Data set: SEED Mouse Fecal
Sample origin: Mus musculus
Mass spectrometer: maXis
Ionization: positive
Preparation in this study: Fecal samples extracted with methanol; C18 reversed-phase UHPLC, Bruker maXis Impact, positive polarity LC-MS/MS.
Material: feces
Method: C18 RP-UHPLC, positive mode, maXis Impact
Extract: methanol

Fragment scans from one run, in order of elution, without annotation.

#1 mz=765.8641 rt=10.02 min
765.8625: 100
117.0944: 2
175.1371: 2
115.0780: 1
447.2993: 1
99.0829: 1
133.0903: 1
157.1260: 1
389.2587: 1
87.0467: 1
737.5223: 1
89.0626: 1
679.4742: 1
197.0832: 1
177.1168: 1
621.4314: 1
763.5140: 1
123.0447: 1

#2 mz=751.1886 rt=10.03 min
751.1867: 100
117.0939: 2
175.1370: 1
505.3397: 1
99.0835: 1
115.0789: 1
453.3032: 1
133.0903: 1
446.2945: 1
123.0448: 1
468.3088: 1
157.1260: 1
177.1172: 1
233.1804: 1
739.4962: 1
679.4749: 1
389.2423: 1
410.2636: 1

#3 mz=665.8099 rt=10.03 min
447.3033: 100
175.1378: 82
117.0940: 80
417.2761: 72
389.2581: 71
475.3162: 63
505.3437: 59
405.2577: 58
446.3001: 57
438.3005: 55
563.3888: 55
123.0445: 54
409.2765: 54
504.3407: 54
388.2533: 51
380.2557: 43
467.3205: 43
359.2320: 42

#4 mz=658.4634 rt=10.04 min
658.4593: 100
447.3024: 3
389.2593: 2
117.0940: 2
505.3451: 2
175.1366: 2
621.4325: 2
123.0446: 2
419.2694: 2
108.0877: 2
157.1252: 1
424.2812: 1
233.1796: 1
563.3897: 1
438.2982: 1
371.2513: 1
99.0830: 1
593.3985: 1

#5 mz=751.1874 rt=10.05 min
751.1858: 100
117.0938: 2
133.0894: 1
175.1383: 1
505.3356: 1
157.1274: 1
87.0465: 1
447.2992: 1
621.4254: 1
123.0446: 1
99.0830: 1
563.3815: 1
679.4713: 1
389.2520: 1
233.1802: 1
418.2661: 1
446.2914: 1
737.5181: 1

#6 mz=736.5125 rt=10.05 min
736.5100: 100
117.0943: 2
175.1381: 2
157.1258: 1
115.0784: 1
505.3516: 1
447.3026: 1
233.1814: 1
475.3159: 1
123.0452: 1
468.3086: 1
133.0901: 1
453.3018: 1
99.0836: 1
108.0882: 1
87.0469: 1
695.4714: 1
446.3008: 1

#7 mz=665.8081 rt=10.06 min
117.0948: 100
389.2623: 98
417.2737: 82
175.1372: 77
447.3019: 71
438.2975: 71
446.2975: 62
621.4348: 59
359.2304: 57
405.2553: 57
505.3453: 56
504.3365: 54
123.0455: 51
380.2525: 49
409.2761: 48
388.2533: 48
463.2967: 47
563.3879: 47

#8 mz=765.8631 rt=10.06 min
765.8610: 100
117.0940: 2
621.4314: 2
389.2572: 1
447.2979: 1
679.4760: 1
87.0459: 1
505.3418: 1
527.3403: 1
563.3903: 1
498.3219: 1
99.0837: 1
393.2176: 1
737.5209: 1
741.4756: 1
382.2364: 1
438.2997: 1
166.0955: 1

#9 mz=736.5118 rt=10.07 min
736.5100: 100
117.0943: 2
175.1374: 2
99.0824: 1
115.0783: 1
447.3016: 1
505.3436: 1
433.2884: 1
483.3176: 1
133.0892: 1
381.2467: 1
389.2590: 1
123.0453: 1
439.2906: 1
482.3244: 1
621.4322: 1
233.1820: 1
87.0470: 1

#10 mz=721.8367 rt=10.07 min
721.8345: 100
719.4843: 7
719.2313: 7
718.9843: 5
719.7342: 4
117.0946: 3
719.9901: 2
175.1384: 1
123.0443: 1
133.0898: 1
447.3064: 1
233.1802: 1
115.0783: 1
197.0831: 1
709.4867: 1
461.3015: 1
157.1248: 1
87.0475: 1

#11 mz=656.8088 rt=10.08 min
389.2596: 100
505.3454: 91
117.0939: 90
447.3016: 88
621.4301: 86
438.3001: 74
409.2772: 74
563.3895: 71
593.4000: 68
175.1370: 67
123.0452: 65
424.2821: 64
329.1652: 62
477.3129: 62
482.3230: 59
313.2064: 59
361.2269: 57
419.2716: 56

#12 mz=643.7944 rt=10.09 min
447.3055: 100
117.0940: 90
329.1663: 85
175.1383: 84
123.0447: 82
505.3471: 76
389.2584: 66
563.3891: 64
99.0828: 54
87.0470: 54
108.0893: 53
115.0789: 52
233.1817: 52
157.1265: 50
195.1058: 48
433.2888: 47
197.0822: 47
431.2898: 44

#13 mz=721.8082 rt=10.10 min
721.8062: 100
719.2053: 4
719.4559: 4
718.9547: 2
719.7046: 2
117.0895: 2
175.1307: 2
115.0741: 1
99.0789: 1
447.2851: 1
157.1200: 1
719.9584: 1
133.0844: 1
389.2435: 1
679.4476: 1
87.0430: 1
563.3661: 1
667.4174: 1

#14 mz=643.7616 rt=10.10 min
643.7583: 100
117.0898: 3
447.2874: 3
175.1306: 3
389.2479: 2
123.0406: 2
505.3270: 2
621.4081: 2
563.3669: 2
329.1514: 2
433.2730: 2
209.0755: 2
108.0845: 2
197.0758: 2
607.3948: 1
99.0789: 1
313.1927: 1
375.2304: 1

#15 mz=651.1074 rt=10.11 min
649.4116: 100
424.2646: 44
117.0896: 44
419.2542: 42
447.2877: 42
389.2446: 39
453.2858: 39
482.3041: 36
467.3003: 35
175.1311: 32
409.2605: 30
123.0401: 29
438.2783: 26
477.2942: 26
329.1522: 26
380.2381: 26
366.2271: 25
563.3632: 24

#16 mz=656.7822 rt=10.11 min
123.0403: 100
447.2834: 98
389.2442: 94
505.3265: 82
621.4095: 67
117.0889: 67
223.0892: 66
237.1063: 62
197.0769: 60
175.1290: 59
329.1551: 57
181.0808: 57
351.2176: 55
563.3696: 55
380.2383: 52
477.2959: 52
209.0744: 52
438.2780: 49

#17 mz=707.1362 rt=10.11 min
707.1302: 100
117.0890: 2
115.0743: 2
175.1313: 2
447.2841: 2
157.1199: 2
123.0410: 1
108.0852: 1
329.1512: 1
87.0433: 1
505.3303: 1
99.0790: 1
233.1698: 1
133.0855: 1
405.2409: 1
197.0762: 1
389.2460: 1
679.4520: 1

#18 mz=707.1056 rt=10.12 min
707.1024: 100
117.0852: 2
175.1234: 2
447.2692: 2
157.1131: 2
505.3040: 2
389.2307: 1
99.0755: 1
123.0354: 1
197.0664: 1
679.4252: 1
621.3824: 1
410.2361: 1
439.2548: 1
563.3435: 1
115.0697: 1
233.1627: 1
87.0400: 1

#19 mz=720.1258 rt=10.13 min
716.7662: 100
717.1017: 75
117.0852: 70
175.1231: 58
447.2668: 53
716.4345: 52
490.2844: 51
679.4235: 44
563.3452: 43
505.3058: 40
389.2292: 35
621.3880: 35
403.2276: 34
519.3040: 33
717.4384: 32
409.2403: 32
461.2645: 32
233.1624: 31

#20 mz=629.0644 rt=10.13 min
629.0571: 100
627.3767: 7
447.2686: 4
389.2274: 4
117.0852: 3
627.4946: 3
123.0343: 3
329.1386: 3
505.3061: 2
621.3838: 2
563.3434: 2
175.1223: 2
181.0742: 2
438.2627: 2
157.1137: 2
409.2415: 2
237.0963: 2
380.2231: 2

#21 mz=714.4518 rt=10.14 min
117.0848: 100
461.2622: 90
447.2660: 84
403.2274: 77
389.2278: 75
432.2483: 74
490.2835: 71
548.3210: 64
175.1240: 60
377.1947: 59
380.2259: 58
151.0756: 57
519.3047: 56
157.1141: 56
374.2062: 55
409.2438: 53
345.1869: 53
577.3430: 52

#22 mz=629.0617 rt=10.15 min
629.0579: 100
447.2676: 4
627.3748: 4
389.2282: 3
505.3054: 3
117.0847: 3
621.3845: 3
563.3451: 3
409.2449: 2
175.1230: 2
123.0348: 2
627.4927: 2
329.1377: 2
313.1801: 2
467.2791: 2
438.2618: 1
99.0754: 1
157.1126: 1

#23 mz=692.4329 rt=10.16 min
692.4283: 100
117.0849: 3
175.1240: 3
447.2676: 2
389.2287: 2
505.3073: 2
679.4230: 2
233.1618: 2
157.1142: 1
108.0803: 1
329.1399: 1
405.2254: 1
563.3449: 1
431.2532: 1
255.1057: 1
133.0794: 1
115.0705: 1
621.3839: 1

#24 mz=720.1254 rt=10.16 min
716.7681: 100
716.4365: 95
717.1040: 77
117.0845: 65
175.1230: 46
461.2643: 46
447.2680: 45
621.3848: 43
679.4218: 43
505.3065: 43
490.2869: 41
519.3020: 40
432.2460: 37
389.2299: 34
233.1628: 33
403.2278: 33
157.1149: 32
717.4344: 30

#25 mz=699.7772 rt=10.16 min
697.4152: 100
697.1642: 97
696.9141: 77
117.0851: 53
697.6655: 48
447.2686: 43
497.2898: 41
438.2650: 38
439.2549: 38
389.2308: 36
175.1235: 36
410.2348: 34
468.2744: 34
391.2099: 32
643.7307: 31
621.3834: 31
409.2438: 30
467.2811: 26

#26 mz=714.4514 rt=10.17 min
432.2462: 100
117.0850: 92
461.2640: 83
490.2840: 80
403.2261: 78
438.2628: 76
175.1233: 73
374.2077: 69
389.2298: 69
692.0934: 63
380.2263: 62
447.2667: 62
679.4238: 60
377.1958: 59
519.3016: 59
563.3401: 58
505.3094: 51
409.2446: 51

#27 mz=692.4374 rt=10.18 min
692.4341: 100
117.0858: 3
447.2725: 2
389.2330: 2
175.1247: 2
505.3111: 2
563.3493: 1
679.4284: 1
621.3872: 1
504.3018: 1
99.0761: 1
157.1156: 1
417.2455: 1
446.2657: 1
475.2840: 1
233.1647: 1
405.2289: 1
409.2449: 1

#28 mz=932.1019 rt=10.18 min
932.1014: 100
930.5941: 3
679.4258: 2
737.4691: 2
447.2725: 2
117.0859: 2
621.3909: 2
563.3530: 2
877.8749: 2
795.5068: 2
505.3134: 2
175.1252: 2
389.2334: 1
877.5420: 1
853.5457: 1
911.5856: 1
157.1136: 1
878.2095: 1

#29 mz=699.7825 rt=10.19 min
697.1699: 100
697.4224: 100
497.2950: 70
410.2382: 68
468.2783: 64
175.1253: 64
447.2732: 62
381.2173: 60
117.0861: 57
439.2578: 57
389.2316: 57
696.9197: 56
526.3143: 51
505.3119: 50
409.2460: 49
438.2654: 48
123.0364: 42
391.2124: 41

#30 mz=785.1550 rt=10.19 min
785.1541: 100
175.1245: 2
117.0860: 1
99.0758: 1
621.3820: 1
133.0800: 1
505.3008: 1
177.1041: 1
123.0360: 1
115.0705: 1
87.0406: 1
157.1164: 1
770.4747: 1
541.3229: 1
349.1675: 1
439.2598: 1
233.1644: 1
137.0511: 1

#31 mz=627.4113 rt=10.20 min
447.2733: 100
389.2338: 94
621.3892: 90
505.3115: 83
563.3510: 79
438.2672: 67
409.2474: 66
117.0864: 63
624.0067: 61
496.3057: 53
175.1267: 49
123.0360: 49
380.2283: 46
467.2870: 38
351.2090: 36
313.1831: 36
157.1137: 34
331.1951: 31

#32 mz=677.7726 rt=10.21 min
677.7689: 100
675.1689: 13
675.4194: 10
674.9155: 9
675.6691: 7
117.0872: 3
675.9198: 3
447.2797: 2
505.3183: 2
175.1283: 2
115.0720: 2
389.2415: 2
621.3984: 2
197.0724: 2
424.2595: 2
123.0384: 2
157.1171: 1
563.3560: 1

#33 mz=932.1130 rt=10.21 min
932.1138: 100
737.4779: 2
679.4390: 2
505.3168: 2
877.8860: 2
447.2776: 2
621.3950: 2
563.3583: 2
930.6061: 2
795.5205: 2
853.5566: 1
186.1174: 1
117.0871: 1
877.5496: 1
878.2250: 1
389.2385: 1
175.1262: 1
796.5240: 1

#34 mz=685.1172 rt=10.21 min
447.2790: 100
117.0868: 90
417.2502: 88
446.2719: 77
505.3164: 68
504.3102: 68
175.1282: 66
475.2903: 65
388.2304: 65
389.2395: 63
467.2943: 63
409.2520: 62
629.0733: 58
438.2726: 55
405.2312: 53
496.3124: 51
123.0379: 51
563.3583: 48

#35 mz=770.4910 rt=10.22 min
770.4897: 100
117.0877: 2
175.1269: 1
133.0816: 1
157.1179: 1
115.0711: 1
123.0373: 1
767.4730: 1
447.2735: 1
490.2991: 1
99.0774: 1
505.3114: 1
767.2193: 1
87.0415: 1
737.4803: 1
563.3504: 1
621.3906: 1
233.1653: 1

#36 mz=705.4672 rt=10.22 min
702.1092: 100
702.4443: 74
671.3623: 67
447.2782: 59
505.3152: 58
621.3972: 56
468.2808: 55
117.0871: 55
703.3806: 53
439.2630: 52
701.7723: 52
679.4421: 52
380.2315: 50
123.0387: 49
389.2388: 48
497.3048: 46
563.3559: 46
175.1269: 43

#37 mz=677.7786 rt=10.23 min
677.7772: 100
675.1755: 5
675.4282: 5
674.9238: 4
675.6800: 2
117.0892: 2
175.1297: 2
447.2848: 2
505.3216: 1
621.4045: 1
563.3618: 1
453.2845: 1
389.2452: 1
477.2935: 1
99.0780: 1
419.2526: 1
395.2427: 1
511.3239: 1

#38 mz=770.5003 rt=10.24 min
770.4994: 100
117.0886: 1
505.3173: 1
133.0828: 1
563.3561: 1
175.1286: 1
447.2747: 1
389.2379: 1
233.1713: 1
115.0735: 1
621.3978: 1
534.3306: 1
418.2467: 1
679.4415: 1
467.2941: 1
723.4684: 1
476.2878: 1
483.2982: 1

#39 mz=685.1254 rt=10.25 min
117.0888: 100
447.2844: 98
475.2948: 91
417.2553: 85
504.3160: 84
389.2435: 79
123.0394: 75
388.2324: 74
405.2374: 73
467.2972: 73
446.2758: 72
438.2771: 69
233.1704: 68
409.2588: 68
175.1306: 67
563.3638: 64
505.3262: 62
133.0838: 57

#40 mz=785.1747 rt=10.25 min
785.1739: 100
447.2770: 2
175.1298: 1
563.3621: 1
505.3214: 1
621.3994: 1
117.0896: 1
469.2787: 1
737.4855: 1
389.2413: 1
679.4471: 1
527.3169: 1
123.0390: 1
99.0783: 1
770.4980: 1
556.3442: 1
614.3743: 1
496.3223: 1

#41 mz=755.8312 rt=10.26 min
755.8302: 100
117.0900: 1
175.1304: 1
737.4931: 1
99.0798: 1
115.0739: 1
133.0848: 1
389.2459: 1
233.1724: 1
679.4534: 1
87.0433: 1
512.3234: 1
505.3247: 1
447.2890: 1
453.2876: 1
89.0596: 1
526.3363: 1
490.3040: 1

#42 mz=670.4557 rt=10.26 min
453.2869: 100
389.2484: 80
424.2650: 80
117.0899: 73
438.2829: 71
447.2863: 70
409.2602: 62
419.2575: 62
123.0398: 56
467.2997: 56
482.3041: 55
361.2148: 53
511.3285: 53
175.1311: 49
380.2413: 49
505.3281: 47
395.2443: 46
366.2258: 43

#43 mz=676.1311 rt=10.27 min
447.2867: 100
389.2462: 84
505.3283: 74
419.2566: 73
117.0901: 71
621.4084: 71
438.2811: 66
424.2659: 66
651.4221: 64
453.2875: 61
395.2461: 60
563.3699: 58
477.2974: 58
482.3048: 54
175.1313: 51
123.0408: 50
409.2611: 50
329.1534: 47

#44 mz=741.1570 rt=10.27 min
741.1547: 100
117.0906: 2
175.1311: 2
679.4523: 1
157.1208: 1
115.0734: 1
233.1716: 1
389.2436: 1
737.4857: 1
123.0409: 1
99.0793: 1
505.3272: 1
447.2844: 1
519.3255: 1
621.4072: 1
197.0767: 1
692.4543: 1
475.2982: 1

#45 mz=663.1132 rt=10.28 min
663.1068: 100
175.1314: 2
447.2859: 2
117.0895: 2
505.3279: 2
433.2744: 2
389.2468: 2
621.4114: 2
123.0396: 2
460.2959: 2
607.3931: 1
431.2741: 1
491.3116: 1
563.3663: 1
233.1716: 1
380.2417: 1
438.2833: 1
157.1195: 1

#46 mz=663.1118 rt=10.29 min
663.1091: 100
447.2885: 3
117.0904: 2
389.2471: 2
621.4116: 2
175.1309: 2
431.2729: 1
433.2721: 1
99.0806: 1
123.0410: 1
329.1538: 1
505.3259: 1
375.2312: 1
460.2958: 1
491.3115: 1
373.2347: 1
607.3920: 1
563.3713: 1

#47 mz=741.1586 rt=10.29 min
741.1572: 100
117.0902: 2
175.1305: 1
505.3293: 1
563.3668: 1
157.1204: 1
233.1740: 1
447.2852: 1
115.0739: 1
461.2856: 1
621.4087: 1
133.0848: 1
737.4908: 1
519.3266: 1
99.0798: 1
389.2475: 1
438.2831: 1
577.3629: 1

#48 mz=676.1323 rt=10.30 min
447.2903: 100
123.0402: 78
621.4101: 72
389.2443: 67
505.3287: 66
453.2865: 65
424.2685: 65
563.3689: 65
329.1548: 60
419.2577: 56
482.3134: 56
117.0901: 53
361.2162: 53
409.2614: 49
175.1319: 49
438.2824: 48
467.3004: 47
395.2477: 46

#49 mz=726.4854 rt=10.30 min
726.4817: 100
722.9647: 4
723.4710: 2
723.2139: 2
117.0902: 2
722.7136: 1
175.1305: 1
115.0743: 1
447.2901: 1
123.0402: 1
505.3273: 1
621.4110: 1
389.2478: 1
453.2858: 1
157.1206: 1
677.4514: 1
419.2559: 1
477.2999: 1

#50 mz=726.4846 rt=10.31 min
726.4832: 100
722.9654: 3
117.0904: 2
723.2158: 2
175.1321: 2
723.4697: 2
505.3282: 1
722.7106: 1
123.0405: 1
447.2901: 1
157.1211: 1
99.0788: 1
497.3151: 1
409.2637: 1
563.3688: 1
453.2888: 1
679.4561: 1
424.2664: 1

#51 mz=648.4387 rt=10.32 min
648.4344: 100
447.2883: 4
505.3298: 3
117.0904: 3
389.2467: 3
563.3724: 3
621.4108: 3
409.2596: 2
438.2833: 2
380.2411: 2
175.1318: 2
329.1561: 2
496.3264: 2
467.3036: 2
123.0412: 2
233.1732: 1
99.0796: 1
371.2387: 1

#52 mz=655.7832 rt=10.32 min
653.1707: 100
653.4231: 91
652.9189: 81
431.2760: 54
438.2856: 50
447.2888: 46
467.3060: 43
489.3157: 43
433.2732: 43
117.0905: 43
460.2965: 42
653.6738: 41
402.2561: 39
175.1313: 35
380.2422: 35
409.2636: 34
389.2489: 34
375.2341: 32

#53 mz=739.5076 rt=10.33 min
736.1506: 100
735.8126: 73
447.2874: 59
490.3076: 58
736.4829: 54
175.1319: 50
519.3293: 48
117.0909: 48
737.4929: 48
505.3318: 46
679.4533: 46
389.2491: 46
432.2683: 45
380.2434: 42
621.4164: 40
157.1213: 36
563.3726: 35
461.2849: 35

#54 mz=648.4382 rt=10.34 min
648.4361: 100
447.2894: 3
409.2651: 2
621.4133: 2
389.2473: 2
505.3306: 2
438.2829: 2
117.0907: 2
563.3721: 2
467.3062: 2
380.2453: 2
313.1970: 1
496.3252: 1
175.1314: 1
123.0413: 1
525.3481: 1
371.2389: 1
351.2224: 1

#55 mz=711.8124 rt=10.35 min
711.8091: 100
117.0908: 2
175.1320: 2
447.2883: 1
388.2400: 1
505.3296: 1
679.4602: 1
563.3729: 1
467.3054: 1
621.4147: 1
475.3024: 1
115.0745: 1
123.0405: 1
709.4644: 1
233.1747: 1
157.1205: 1
417.2632: 1
389.2468: 1

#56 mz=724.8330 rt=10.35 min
722.7130: 100
721.4766: 84
117.0900: 78
722.9667: 75
722.4658: 73
721.1390: 67
447.2906: 63
175.1319: 60
621.4135: 55
115.0753: 51
389.2490: 50
679.4528: 50
526.3381: 50
505.3299: 49
439.2756: 49
721.8052: 48
468.2963: 47
563.3719: 47

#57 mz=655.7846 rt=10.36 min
653.1724: 100
653.4226: 90
389.2485: 64
653.6759: 57
489.3178: 54
447.2917: 53
652.9241: 50
460.2984: 49
438.2856: 48
402.2575: 48
117.0907: 47
431.2778: 47
375.2290: 42
505.3319: 42
123.0413: 41
433.2767: 38
409.2618: 38
491.3154: 38

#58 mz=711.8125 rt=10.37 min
711.8111: 100
117.0904: 2
447.2908: 2
389.2496: 1
621.4164: 1
175.1313: 1
438.2850: 1
563.3734: 1
157.1215: 1
504.3242: 1
417.2625: 1
475.3022: 1
679.4554: 1
505.3340: 1
409.2623: 1
467.3049: 1
446.2837: 1
115.0750: 1

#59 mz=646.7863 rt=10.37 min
447.2916: 100
389.2489: 83
621.4160: 79
563.3733: 73
438.2858: 67
409.2654: 65
505.3329: 63
380.2448: 55
117.0910: 52
467.3089: 48
496.3273: 47
525.3497: 42
409.7664: 37
438.7866: 36
175.1325: 36
331.2098: 34
496.8295: 32
351.2214: 32

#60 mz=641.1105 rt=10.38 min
409.2654: 100
447.2908: 91
389.2490: 86
438.2862: 85
467.3078: 76
380.2451: 64
496.3265: 53
117.0912: 50
505.3315: 50
621.4185: 39
563.3721: 38
438.7878: 38
525.3491: 38
175.1321: 36
351.2249: 36
313.1978: 34
409.7678: 34
467.8109: 33
